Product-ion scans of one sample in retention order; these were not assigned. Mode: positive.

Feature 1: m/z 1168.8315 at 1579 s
mass	int
86.0411	0.53
104.1430	0.20
125.0820	0.09
163.0240	0.15
184.0311	0.62
198.0780	0.17
445.1250	0.13
478.3860	0.48
479.3730	0.32
497.2310	0.12
498.3720	0.08
504.3440	1.00
504.8740	0.08
505.3850	0.56
577.7330	0.12
578.5250	0.12
685.3510	0.13
818.5350	0.11

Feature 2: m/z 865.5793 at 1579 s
mass	int
85.9960	0.54
124.9950	0.13
184.0640	1.00
243.8260	0.12
284.0810	0.18
287.0600	0.14
287.9651	0.31
288.9760	0.14
478.3460	0.23
479.3520	0.17
498.1870	0.28
504.2001	0.34
505.2970	0.39
506.3250	0.16
555.3430	0.55
605.5610	0.60
760.5730	0.14
819.7420	0.12

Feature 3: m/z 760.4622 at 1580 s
mass	int
86.8690	0.13
87.8800	0.11
104.9750	0.03
106.9010	0.04
125.9990	0.02
127.8760	0.05
183.2300	0.29
183.8470	1.00
185.9360	0.05
478.4190	0.02
479.3930	0.03
496.4060	0.05
497.3770	0.07
504.3990	0.02
505.4350	0.04
523.4061	0.01
578.5810	0.05

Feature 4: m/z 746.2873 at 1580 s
mass	int
86.0780	0.04
146.9761	0.02
184.0930	1.00
184.9931	0.17
186.1090	0.08
231.2221	0.01
284.9770	0.02
286.2810	0.25
287.2581	0.51
395.9110	0.01
623.5200	0.04
702.0461	0.02
704.5460	0.01

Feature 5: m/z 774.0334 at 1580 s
mass	int
81.0100	0.09
184.0791	1.00
184.9901	0.25
186.0120	0.09
198.1290	0.46
284.9540	0.12
299.9080	0.10
356.1040	0.16
370.9691	0.13
383.9670	0.11
425.9810	0.12
439.8641	0.13
467.9840	0.09
499.1071	0.07
513.6840	0.12
514.0020	0.08
541.7810	0.12
714.9321	0.11

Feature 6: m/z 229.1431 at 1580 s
mass	int
54.9370	0.11
56.9300	0.10
67.0421	0.05
69.0021	0.30
95.0780	0.11
97.1160	0.05
100.1141	1.00
100.9740	0.05
105.0970	0.07
108.0590	0.10
109.0840	0.09
114.0350	0.18
123.0750	0.05
142.1190	0.05
150.9770	0.15
182.9320	0.04
187.0270	0.06
211.0600	0.07

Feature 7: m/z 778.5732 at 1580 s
mass	int
70.9770	0.11
83.0771	0.20
97.0690	0.16
111.0330	0.11
123.0840	0.18
184.0990	1.00
185.0970	0.22
307.2900	0.15
350.1270	0.11
478.3890	0.97
504.3871	0.54
523.3571	0.09
577.6000	0.30
596.2080	0.11
596.5810	0.23
638.6080	0.32
720.4740	0.15
739.5960	0.10

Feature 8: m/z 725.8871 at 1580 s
mass	int
80.9790	0.21
91.0360	0.21
105.0211	0.14
147.0091	0.37
161.0021	0.14
183.9820	0.12
203.1501	0.20
204.2521	0.13
279.2740	0.18
361.2761	0.38
362.2461	0.34
363.8461	0.11
364.2480	0.15
447.4030	0.13
542.4451	1.00
579.5960	0.41
601.5341	0.26
666.6270	0.14

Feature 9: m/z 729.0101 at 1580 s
mass	int
96.9920	0.13
121.0100	0.09
135.0931	0.07
183.9930	1.00
200.9100	0.10
233.2360	0.07
251.1450	0.06
255.1170	0.07
284.9470	0.06
331.3930	0.06
335.1310	0.07
398.4200	0.05
400.4881	0.05
401.1870	0.08
410.3100	0.13
487.0580	0.07
559.7040	0.06
652.4310	0.06

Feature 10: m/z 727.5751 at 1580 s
mass	int
71.0560	0.26
72.0831	0.04
75.0250	0.02
83.0910	0.02
85.0680	0.27
86.0310	0.04
95.0300	0.02
109.1221	0.03
119.1290	0.02
131.1090	0.02
184.0170	0.12
202.9930	0.03
269.2860	0.02
331.2891	0.02
585.5480	0.08
586.0710	0.03
586.5781	1.00
727.5720	0.02

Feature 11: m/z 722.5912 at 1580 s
mass	int
81.1040	0.20
109.0030	0.08
113.0281	0.08
133.0780	0.13
146.8231	0.30
184.0860	1.00
185.1491	0.47
185.9190	0.08
350.2460	0.10
498.6700	0.10
549.4340	0.12
576.5051	0.25
598.5080	0.33
607.5121	0.22
615.6390	0.14
650.8780	0.08
704.4510	0.09
722.5880	0.41

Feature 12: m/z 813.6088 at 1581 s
mass	int
125.0540	0.02
184.0141	1.00
185.0350	0.34
186.0551	0.23
187.1140	0.03

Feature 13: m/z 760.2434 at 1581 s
mass	int
85.8670	0.15
86.8660	1.00
94.1130	0.15
95.9370	0.21
105.8800	0.18
127.9370	0.34
182.9820	0.89
185.9770	0.10
239.2410	0.03
265.2260	0.03
313.0050	0.03
419.0810	0.03
445.4230	0.02
478.3651	0.38
496.4440	0.81
504.3870	0.40
522.4250	0.10
577.6280	0.39

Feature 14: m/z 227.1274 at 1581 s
mass	int
54.9571	1.00
55.9520	0.53
56.9730	0.25
59.9871	0.19
68.9540	0.06
72.9500	0.25
80.9350	0.17
83.0250	0.36
84.0820	0.23
88.0490	0.08
95.0390	0.18
107.1120	0.07
107.8750	0.08
108.9820	0.07
116.0831	0.06
123.0841	0.07
124.0280	0.10
210.1130	0.13

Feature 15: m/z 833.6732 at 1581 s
mass	int
70.9840	0.02
86.0411	0.17
87.0351	0.02
96.9610	0.02
146.9941	0.27
147.9300	0.02
183.9900	0.45
185.0310	0.03
341.2920	0.04
342.2551	0.03
489.3280	0.03
627.4090	0.02
628.6400	0.10
649.5840	0.12
650.1030	0.02
650.5480	1.00
651.1990	0.03
774.5770	0.25

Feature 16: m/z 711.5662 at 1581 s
mass	int
85.0991	0.04
123.0570	0.04
164.8881	0.03
184.0320	0.38
185.1510	0.04
202.0631	0.03
225.2271	0.05
264.0561	0.09
268.3060	0.04
271.3260	0.07
350.0760	0.05
401.1130	0.04
432.9380	0.07
552.5480	0.05
569.5881	1.00
569.9810	0.14
571.9940	0.06
574.7010	0.03

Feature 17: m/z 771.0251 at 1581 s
mass	int
70.9930	0.01
86.0841	0.10
104.0410	0.01
124.9360	0.01
146.9550	0.04
184.0851	1.00
185.0750	0.13
221.2160	0.01
312.1900	0.01
478.3950	0.01
504.3200	0.03
577.5750	0.05
578.5500	0.01
599.5811	0.06
600.5850	0.05
723.4901	0.05
724.5130	0.03
760.7521	0.01

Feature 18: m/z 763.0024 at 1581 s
mass	int
184.2270	1.00
185.0250	0.42
185.9990	0.16

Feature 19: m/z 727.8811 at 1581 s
mass	int
67.0400	0.03
71.0080	0.34
72.0911	0.06
81.0340	0.04
85.0931	0.29
86.0900	0.04
99.1100	0.05
131.1471	0.03
133.0620	0.04
184.1140	0.13
199.0760	0.03
203.1551	0.05
270.2231	0.03
330.2291	0.03
331.3591	0.04
361.4000	0.02
585.4800	0.04
586.5231	1.00

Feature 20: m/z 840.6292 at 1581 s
mass	int
86.0990	0.09
90.1210	0.02
184.1190	1.00
185.1080	0.29
186.0550	0.16
187.1571	0.03
187.9280	0.03
214.0790	0.12
216.0830	0.03
478.2631	0.04
479.2610	0.02
504.4891	0.05
508.0670	0.02
528.2021	0.02
545.6971	0.03
580.7180	0.02
599.5880	0.02
640.6730	0.02

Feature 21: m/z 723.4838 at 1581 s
mass	int
67.0130	0.06
69.0180	0.04
81.0470	0.07
91.0091	0.04
93.1050	0.04
95.0590	0.09
97.0330	0.05
119.1270	0.07
121.0250	0.05
146.9270	0.94
148.0220	0.07
203.0990	0.06
266.2820	0.09
361.2780	0.37
364.2400	0.20
578.5751	0.62
599.5120	0.05
600.5471	1.00

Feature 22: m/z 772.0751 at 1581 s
mass	int
125.0071	0.03
147.1140	0.01
184.0990	1.00
185.0520	0.11
463.0080	0.01
504.6171	0.01
723.3750	0.02

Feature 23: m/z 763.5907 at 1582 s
mass	int
184.0330	0.85
185.0100	1.00
185.9770	0.82
187.0930	0.11

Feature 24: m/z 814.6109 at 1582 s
mass	int
86.1040	0.09
87.0710	0.03
104.0850	0.01
124.9270	0.03
126.9210	0.01
183.9971	1.00
185.0421	0.46
186.0950	0.40
187.0410	0.10
188.0180	0.01
526.3270	0.02

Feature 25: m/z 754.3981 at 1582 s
mass	int
87.0850	0.01
125.0191	0.02
184.0500	1.00
185.0940	0.29
186.0470	0.12
570.6400	0.06

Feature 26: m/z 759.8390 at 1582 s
mass	int
86.9880	0.46
88.0690	0.51
88.9410	1.00
91.9560	0.04
93.8680	0.04
101.9660	0.04
105.0040	0.08
105.9300	0.12
107.0620	0.12
125.8820	0.43
126.9010	0.30
128.1390	0.24
186.0100	0.07
313.1660	0.03
478.3820	0.23
496.4150	0.45
504.4180	0.22
522.3890	0.04

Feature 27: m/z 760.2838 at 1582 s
mass	int
95.9390	0.02
98.8690	0.02
100.1230	0.02
183.0450	0.07
183.8730	1.00
185.9740	0.03
478.4070	0.02
479.3340	0.02
496.4340	0.03
497.3911	0.04
504.4760	0.01
505.3960	0.02
578.5840	0.03

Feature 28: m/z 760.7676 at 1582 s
mass	int
73.1080	0.01
95.1230	0.02
97.0120	0.03
97.9400	0.02
99.0720	0.03
126.0201	0.07
184.0990	1.00
478.3830	0.01
479.3740	0.03
480.4450	0.02
496.4160	0.02
497.3850	0.06
498.3791	0.06
505.4310	0.03
506.4211	0.03
578.5240	0.01
579.6260	0.05

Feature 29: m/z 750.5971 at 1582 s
mass	int
79.0270	0.08
81.0421	0.15
91.0700	0.12
93.0571	0.10
95.0701	0.16
105.1240	0.11
107.0530	0.09
119.0770	0.13
121.1500	0.13
129.0780	0.10
132.9660	0.10
184.0310	0.09
203.1740	0.22
269.0520	0.08
292.3141	0.20
361.2831	1.00
387.3450	0.13
390.2701	0.52

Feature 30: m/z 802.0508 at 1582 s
mass	int
88.0580	0.11
180.9360	0.09
184.1210	1.00
281.0871	0.26
337.2891	0.17
479.2030	0.15
504.2550	0.29
504.5780	0.22
505.4171	0.11
506.3121	0.12
525.2210	0.19
577.9580	0.13
578.4660	0.11
579.5580	0.11
619.0570	0.21
626.2630	0.10
669.8320	0.09
713.1930	0.12

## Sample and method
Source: Homo sapiens
Mass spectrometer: Orbitrap Eclipse
Sample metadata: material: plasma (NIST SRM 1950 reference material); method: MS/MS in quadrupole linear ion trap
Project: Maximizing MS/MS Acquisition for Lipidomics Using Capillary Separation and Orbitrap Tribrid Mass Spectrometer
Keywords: lipidomics, nanoLC, tribrid instrument
